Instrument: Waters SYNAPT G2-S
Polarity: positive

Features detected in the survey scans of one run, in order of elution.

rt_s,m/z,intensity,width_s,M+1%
38,130.0865,7.3e3,38,-
43,143.0315,9.9e3,14,-
43,110.0716,9.1e3,21,-
43,281.0946,8.3e3,24,-
46,156.0767,5.9e3,21,-
46,309.1648,5.6e3,26,-
46,112.0523,3.8e3,17,-
46,102.0918,3.4e3,13,-
46,144.0658,3.1e3,38,-
46,295.1481,2.8e3,30,-
46,127.0392,2.7e3,38,-
46,273.1432,2.3e3,38,-
46,126.0223,2.3e3,33,-
46,259.1288,2.0e3,35,-
46,383.9953,1.5e3,25,-
46,331.1469,1.3e3,43,-
51,526.1716,5.2e3,26,-
51,306.1547,3.8e3,17,-
51,116.0706,3.3e3,35,-
51,291.1538,3.2e3,26,-
51,376.1144,3.0e3,21,-
51,733.0808,2.8e3,34,-
51,260.1132,2.4e3,30,-
51,128.0707,2.3e3,26,-
51,147.1126,1.9e3,42,-
51,229.1178,1.9e3,21,-
55,283.0182,3.4e3,30,-
60,252.0769,1.0e4,17,-
60,250.0927,8.0e3,29,-
60,298.1862,7.8e3,17,-
60,269.1062,7.6e3,12,-
60,291.1177,6.2e3,21,-
60,273.1073,6.1e3,21,-
60,489.1123,5.0e3,21,-
60,346.0405,4.6e3,30,-
60,399.1427,3.5e3,21,-
60,362.0133,3.3e3,25,-
60,164.9883,2.7e3,16,-
60,234.1329,2.5e3,29,-
60,277.1383,2.2e3,30,-
60,274.0902,2.1e3,25,-
60,252.0526,2.0e3,25,-
60,129.1022,1.8e3,35,-
60,260.0742,1.2e3,25,-
60,175.1188,1.1e3,64,-
64,459.1458,9.6e3,24,-
64,294.5975,5.3e3,24,43
64,195.1125,3.9e3,12,-
64,167.0925,3.5e3,17,-
64,248.1126,3.1e3,30,-
64,277.1011,2.9e3,29,-
64,148.0608,2.8e3,16,-
64,225.1223,2.6e3,35,-
64,479.1491,2.1e3,12,-
64,369.0048,1.5e3,21,-
64,102.0554,1.1e3,26,-
64,139.0982,9.6e2,17,-
64,622.0292,9.5e2,21,-
67,347.0240,8.3e3,30,-
67,204.1226,7.6e3,29,-
67,402.0187,5.9e3,29,-
67,217.0676,4.7e3,24,-
67,298.0957,4.7e3,29,-
67,183.1128,3.4e3,16,-
67,304.1604,3.2e3,33,-
67,286.0847,3.0e3,26,-
67,510.1198,3.0e3,21,-
67,560.0743,2.8e3,21,-
67,498.9574,2.0e3,29,-
67,165.1020,1.9e3,16,-
67,424.0013,1.6e3,21,-
67,363.0871,1.6e3,24,-
67,600.0487,1.5e3,21,-
67,562.0907,1.5e3,21,-
67,470.0449,1.2e3,21,-
67,122.0712,1.2e3,29,-
67,610.1694,9.5e2,41,-
67,315.0923,9.5e2,21,-
72,371.0351,1.0e4,29,-
72,392.0326,9.4e3,29,14
72,402.1243,8.5e3,12,-
72,364.0638,6.8e3,29,-
72,717.1116,4.6e3,33,-
72,401.9883,3.9e3,24,-
72,491.1722,3.5e3,17,-
72,584.0732,2.9e3,24,-
72,169.0358,2.8e3,29,-
72,755.0756,2.7e3,29,-
72,711.1251,2.6e3,17,-
72,739.0942,2.4e3,29,-
72,696.1140,2.4e3,17,-
72,400.1302,2.3e3,21,-
72,133.0320,2.2e3,24,-
72,406.1188,1.8e3,22,-
72,573.1159,1.8e3,17,-
72,283.1213,1.7e3,29,-
72,408.0279,1.7e3,33,-
72,287.1343,1.6e3,29,-
72,103.9558,1.5e3,24,-
72,281.1050,1.4e3,21,-
